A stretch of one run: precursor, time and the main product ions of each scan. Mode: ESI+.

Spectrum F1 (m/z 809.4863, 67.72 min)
strong (>30%): 340.1124 749.7318 750.8450 753.8076 792.1136 792.7710
medium (5-30%): 276.2226 291.3385 436.4325 459.4672 502.6962 625.8506 626.6750 684.9205 685.9756 734.8986 748.8071 774.1592 791.2415
weak (<5%): 251.1763 278.7695 418.6985 452.7504 467.9752 503.7487 513.7031 515.4772 551.5395 552.8536 619.8594 664.9531 679.8873 736.2129 752.9017 754.4719 765.9283

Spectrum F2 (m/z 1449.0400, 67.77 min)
strong (>30%): 576.8796 822.6967 846.0509 850.7887 853.6266 855.8474 856.7334 871.7310 872.7567 873.7902 874.7926 875.7837 876.8525
medium (5-30%): 574.5011 575.8839 604.1420 605.4543 764.0543 827.6210 828.8259 831.7833 836.5940 848.8573 854.6611 869.7103 881.8660 998.1179 1092.2416 1307.2045 1325.0676 1376.8097 1404.5155 1405.9993 1431.3188 1432.8038 1445.7891

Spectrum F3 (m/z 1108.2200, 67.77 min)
strong (>30%): 553.6092 554.6125 555.6165
medium (5-30%): 297.3329 552.6058 556.6162
weak (<5%): 103.0186 242.8741 348.9389 357.2711 377.2184 408.4281 450.0409 530.4886 570.5171 571.6876 613.9824 693.2156 733.2119 826.7526 1040.1886 1066.4319

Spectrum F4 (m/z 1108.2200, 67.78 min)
strong (>30%): 553.8219 554.8059 555.7953
medium (5-30%): 552.8025 556.8149

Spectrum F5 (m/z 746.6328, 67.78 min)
strong (>30%): 552.8428
medium (5-30%): 184.2283 605.7909 729.0155
weak (<5%): 553.6846 728.1475 729.9406

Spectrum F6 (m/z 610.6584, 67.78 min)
strong (>30%): 149.0446 221.0837 281.0502 285.0089 296.3307 297.3334 299.0607 352.3931 353.3968 355.0691 591.6618
medium (5-30%): 106.9127 167.0550 216.1101 225.0428 229.2081 239.0944 245.7551 248.9860 286.0086 298.3375 300.3264 301.3277 320.9652 344.9776 354.3993 356.0724 400.9845 401.9625 418.9972 419.9995 449.5075 517.7577 518.7681 592.5316 592.6732

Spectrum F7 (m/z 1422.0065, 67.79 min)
strong (>30%): 575.7983 821.8162 822.8247 847.8243 848.7755 849.8260 850.9073 875.9611 876.8230
medium (5-30%): 350.0545 400.4026 461.4545 547.6604 573.8634 574.6789 576.8817 602.9579 749.0863 821.0436 831.9390 837.0088 845.7124 874.7955 904.9761 1024.6003 1059.1428 1114.8270 1161.1497 1170.3115 1195.8584 1257.8840 1260.6732 1344.6982 1404.5083 1405.5338 1407.5851

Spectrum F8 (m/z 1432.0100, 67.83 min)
strong (>30%): 578.8087 853.8359 854.9431 1167.0092 1414.8523
medium (5-30%): 415.2611 547.8831 575.6888 579.8719 687.9468 789.9697 793.8735 829.8383 838.0248 839.6085 848.6626 851.7944 852.8544 855.8070 873.8391 881.1915 939.0427 943.9838 1046.4525 1060.1315 1074.7551 1085.6256 1163.1598 1175.9828 1274.3920 1332.4700 1345.5245 1365.6266 1374.7294 1399.7876 1401.8461

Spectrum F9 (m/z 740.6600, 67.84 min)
strong (>30%): 441.5384 466.5725 522.6428 523.6343 550.7328 551.7205 579.7173 723.8590
medium (5-30%): 465.5583 521.7635 549.7396 578.7266 609.8685 722.0281 722.9401
weak (<5%): 470.3827 524.7006 525.7648 577.7996 599.7551 608.9860 681.7870 682.9615 684.8937 697.8492 705.8658 724.7839

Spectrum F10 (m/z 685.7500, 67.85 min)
strong (>30%): 553.6095 554.6128
medium (5-30%): 132.1378 133.1413 552.6038
weak (<5%): 97.1011 356.0699 359.0268 360.0293

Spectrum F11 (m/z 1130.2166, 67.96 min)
strong (>30%): 552.8003 578.8102
medium (5-30%): 553.8152 554.6534 577.8914 579.4222 1112.4236 1130.2065
weak (<5%): 526.6880 527.6553 543.6703 555.7119 568.6014 571.7489 576.8492 1070.2103

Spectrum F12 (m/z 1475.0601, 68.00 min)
strong (>30%): 853.6847 871.6895 872.8274 881.8320 899.7760 900.7255
medium (5-30%): 575.7448 576.9180 603.8607 604.7766 848.9553 854.6722 873.7450 879.6454 882.7804 888.2144 891.0679 897.8296 1193.0514 1193.7013 1206.0100 1253.6859 1377.4109 1381.6359 1413.9615 1446.4847 1456.7905 1457.4269 1463.7352
weak (<5%): 855.8876 883.8138 926.2031 1012.7024 1371.3917 1416.6952 1441.5593

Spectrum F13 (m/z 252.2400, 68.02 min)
strong (>30%): 180.2058
medium (5-30%): 138.1625 140.1598 153.1988 155.1491 195.2410
weak (<5%): 113.1407 180.8632

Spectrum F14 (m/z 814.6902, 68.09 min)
strong (>30%): 519.6509 545.6379 547.6877 573.6736 797.9349
medium (5-30%): 184.1610 515.6242 517.6603 543.6530 549.7120 569.6740 571.6880 575.7261 599.7124 629.7673 779.9325 796.1385 797.0635
weak (<5%): 185.1632 287.3542 390.4528 521.6266 548.5454 597.7189 625.7223 798.8334

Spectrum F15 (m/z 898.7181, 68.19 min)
strong (>30%): 184.1425 615.8763 880.0950 881.1337
medium (5-30%): 184.9880 475.6783 613.8489 614.7760 616.8423 619.7809 633.8777 634.8350 713.8998 784.9229 785.9128 786.9462 839.1072 841.0894 882.2327
weak (<5%): 502.7011 504.5786 599.8347 601.7548 612.9323 617.7405 620.7493 632.9413 641.9058 642.7678 743.9618 810.2571 811.2070 837.0127 838.1454 840.0768 863.2356

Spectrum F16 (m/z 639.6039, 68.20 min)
strong (>30%): 173.0790 201.2500 621.9517
medium (5-30%): 145.1534 158.1229 436.7399 437.6610 604.8987 620.9088 622.9137
weak (<5%): 583.8073

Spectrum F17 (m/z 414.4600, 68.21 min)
strong (>30%): 356.6522
medium (5-30%): 359.1754
weak (<5%): 359.8553

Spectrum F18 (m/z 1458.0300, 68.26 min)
strong (>30%): 850.7545 852.9128 853.9371 854.8466 879.8817 881.7953
medium (5-30%): 280.2694 543.6295 575.7655 577.7681 579.8390 581.7527 586.7878 603.8599 605.9026 688.7208 728.2791 761.9429 834.6276 837.7865 843.1075 851.6554 877.8523 878.8702 880.9908 896.2078 899.8230 974.0251 1044.2933 1095.2329 1134.2104 1238.1575 1394.7240 1414.7953 1428.0145 1440.5131

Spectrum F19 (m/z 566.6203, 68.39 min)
strong (>30%): 548.8346
medium (5-30%): 521.8963 536.8267 547.9354 549.7593

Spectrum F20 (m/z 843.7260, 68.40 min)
strong (>30%): 184.1783 658.8330 826.0515 827.0287
medium (5-30%): 392.4680 393.4551 452.7029 520.7365 545.7292 546.6462 547.6558 571.7268 572.7208 573.7474 574.7679 587.7823 657.9178 786.1583 808.2057 825.1584
weak (<5%): 519.7209 521.6230 522.7485 548.7502 575.8214 576.7373 599.8836 600.7625 602.8584 659.8936 766.6772 770.0469 783.9957 785.2257 796.8154 809.0902

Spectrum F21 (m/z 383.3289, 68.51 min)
strong (>30%): 157.1500 163.0990 175.1891 225.2342 243.2472 247.3081 341.4063
medium (5-30%): 107.1308 121.0871 171.2157 191.2281 211.2626 213.2173 271.2465 283.3170 327.3011

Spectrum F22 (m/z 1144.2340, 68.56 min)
strong (>30%): 540.6373 541.6494 552.8926 578.8359 592.8170 1084.2960 1126.4794
medium (5-30%): 434.0248 512.5876 557.7140 566.7540 567.8334 569.7338 580.2153 582.5997 583.7361 585.6497 593.6279 606.7339 771.0342 804.7098 838.3497 840.1199 883.9143 891.8195 895.3837 914.0707 949.5310 973.0371 1003.2015 1028.4817 1048.1003 1068.2664 1085.2769 1086.0428 1108.1848

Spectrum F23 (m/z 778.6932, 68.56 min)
strong (>30%): 479.5854 493.6017 521.6418 523.6747 533.6447 535.6866 561.7083 743.8644 761.0208 761.9200
medium (5-30%): 505.5868 519.6548 522.7535 540.7661 547.6969 549.7706 563.7946 575.7339 577.7211 589.7443 603.7778 760.2567
weak (<5%): 467.6539 480.5280 491.7037 495.6753 508.6550 509.6584 617.7795 654.9200 731.9886 743.2362 762.6509

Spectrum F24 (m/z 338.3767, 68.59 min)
strong (>30%): 97.0849 138.9933 168.0614 169.9776 179.2309 213.2442 221.1936 252.2708 268.6982 292.0551 294.7457 322.3974 324.2673

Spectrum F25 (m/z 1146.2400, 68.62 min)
strong (>30%): 552.8917 594.9357 1114.3138 1146.2498
medium (5-30%): 388.8115 491.6928 512.9380 529.5978 553.9052 561.8500 567.9393 569.6199 571.6422 578.9869 580.9009 585.7206 587.7716 604.8322 609.0626 613.8209 726.7523 797.5688 824.0886 889.7468 893.9823 906.0492 922.2520 1069.2377 1074.2832 1097.3097 1110.3615 1115.3861 1116.3976 1119.5939 1128.4354 1129.0828

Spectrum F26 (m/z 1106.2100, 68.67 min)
strong (>30%): 552.6061 553.6093 554.6129
weak (<5%): 296.3298 297.3332

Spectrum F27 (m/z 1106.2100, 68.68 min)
strong (>30%): 552.8129 553.7919 554.7745
weak (<5%): 555.4528

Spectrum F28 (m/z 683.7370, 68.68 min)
strong (>30%): 553.6092
medium (5-30%): 132.1378 359.0276 552.6052
weak (<5%): 133.1407 221.0838 225.0409 266.2837 341.0172 355.0692 429.0880

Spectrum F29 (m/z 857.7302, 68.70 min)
strong (>30%): 797.9097 801.8556 840.1010
medium (5-30%): 184.1045 537.7338 547.7170 601.7955 603.7128 716.9830 770.6436 772.8506 783.9011 792.9271 798.9896 799.9272 822.1315 826.1935 827.8885 839.0680 841.1123
weak (<5%): 538.7605 588.8200 599.8325 611.8037 656.9641 672.8895 725.9733 727.8486 739.9590 741.9993 745.8118 769.9447 781.8923 795.1758 814.0942 824.0610

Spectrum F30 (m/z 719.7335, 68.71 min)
strong (>30%): 578.7704 700.9694 701.9520 702.9171
medium (5-30%): 184.1319 525.8486 577.9185 645.9680 659.8918 660.8073 661.8142 662.9138 663.9875 673.9514 674.9906 683.9651 684.9534
weak (<5%): 257.3069 452.7622 577.2063 579.4264 589.4021 592.0004 648.0039 659.0044 672.8427 676.6959 677.9032 683.0530 685.9741 686.9331 687.9686 690.0144 691.0366 692.0077

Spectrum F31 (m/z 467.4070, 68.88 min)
strong (>30%): 109.1339 155.1377 211.2660 239.2863
medium (5-30%): 137.1543 240.1609 407.4811 409.5020 425.0673 431.7711 432.6890 448.7806
weak (<5%): 129.1523 155.8124 184.0382 227.2704 229.2581 253.3095 296.6766 341.3849 357.6685 363.4455 366.4084 408.4303 433.6630 459.0769

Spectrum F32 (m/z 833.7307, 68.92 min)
strong (>30%): 816.1826 817.1079
medium (5-30%): 184.1585 355.2966 356.3090 525.6149 533.7919 535.7911 536.8403 549.9197 561.7011 562.6754 567.0005 576.7048 577.7472 578.8647 591.7745 605.8969 629.8698 649.0276 650.9725 653.6171 709.9596 731.1244 746.8522 774.1364 774.8942 776.0760 778.0059 786.0902 787.3945 798.0759 799.1185 804.1381 815.3212 825.1044

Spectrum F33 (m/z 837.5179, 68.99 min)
strong (>30%): 778.8828 781.0006
medium (5-30%): 340.1415 462.3984 530.7812 654.8522 777.9264 779.9614 781.8666 819.1792 820.0615 820.7825
weak (<5%): 208.1861 284.3265 335.6565 446.5360 521.7932 522.7955 552.8040 554.5690 555.7152 580.8613 581.5981 583.6751 593.7843 595.5278 637.8026 679.9377 713.0184 740.0496 743.9794 751.8870 776.9913 792.0944 793.8931 795.0128

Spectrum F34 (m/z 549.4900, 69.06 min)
strong (>30%): 298.4872

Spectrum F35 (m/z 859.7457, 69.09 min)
strong (>30%): 184.0728
medium (5-30%): 185.0763
weak (<5%): 93.0629 95.0856 100.9543 106.9110 109.1008 114.8411 282.8049 479.7655 514.3470 535.4335 605.6309 620.6609 651.2805 687.8806 713.0870 762.4866 781.7797 785.7803 801.9975 843.8302

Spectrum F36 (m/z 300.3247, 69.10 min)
strong (>30%): 159.0024 160.1671 240.1879
medium (5-30%): 87.0332 101.8637 117.0725 120.0912 125.1637 150.1752 156.1498 171.0718 188.2199 198.2202 238.0397 239.2033 243.1773 259.0706 266.0501 273.2701 278.0125

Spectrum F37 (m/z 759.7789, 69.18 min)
strong (>30%): 741.9415
medium (5-30%): 184.1799 185.1683 281.2791 503.4561 504.3247 517.6729 531.7145 699.8005 703.9189 714.1072 724.0364 727.9767 742.9064
weak (<5%): 363.6514 377.4655 475.6891 489.6629 505.4055 545.8005 553.9816 559.8306 563.9162 605.9371 618.8299 642.9524 658.0350 660.2455 683.8820 685.9521 695.8727 697.1500 701.8490 702.9880 712.1658 716.9606

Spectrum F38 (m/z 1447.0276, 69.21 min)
strong (>30%): 853.7473 871.6104
medium (5-30%): 575.8129 603.7058 615.4237 717.7055 718.7226 724.5865 817.9454 825.6445 826.6641 844.9739 854.7596 861.0425 872.8319 873.8055 879.8545 886.8820 982.1732 1076.3861 1108.3556 1119.4138 1135.1132 1387.7264 1404.0205 1411.7373 1415.7599 1428.6060 1429.6366
weak (<5%): 961.0846 964.1517 1053.2826 1123.3351 1303.3146 1359.4285 1373.2327

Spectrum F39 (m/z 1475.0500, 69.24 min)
strong (>30%): 853.7452 854.8302 871.7632 872.8112 881.8199 899.7751 900.8007 1425.9003 1457.0844
medium (5-30%): 575.7393 603.8134 717.7701 718.7570 749.1819 775.5349 850.6046 873.8531 882.7917 901.8441 1203.8994 1273.8796 1381.4868 1425.0685 1430.2773 1440.5001
weak (<5%): 745.7940 886.1329 941.2937 1127.5547 1193.1676 1227.5311 1249.0061 1386.3057 1426.7963 1439.6379 1457.8239

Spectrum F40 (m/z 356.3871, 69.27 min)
strong (>30%): 103.1343 103.9589 123.1086 148.0952 163.9891 215.2546 226.8981 246.9603 267.1731 268.2691 269.2753 301.9104 313.1761 321.6872 322.7181 326.7794 340.3410
medium (5-30%): 146.0508 153.1096 207.9296 237.2919 242.1566 264.8715 316.3182 336.9569

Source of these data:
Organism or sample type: Homo sapiens
Mass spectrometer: LTQ Orbitrap Velos
Sample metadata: method: lipidomics LC-MS/MS positive mode, HSS T3 column, LTQ Orbitrap Velos; treatment: icMERS-CoV infection; material: primary human airway epithelial cells; time: 36 h
Dataset: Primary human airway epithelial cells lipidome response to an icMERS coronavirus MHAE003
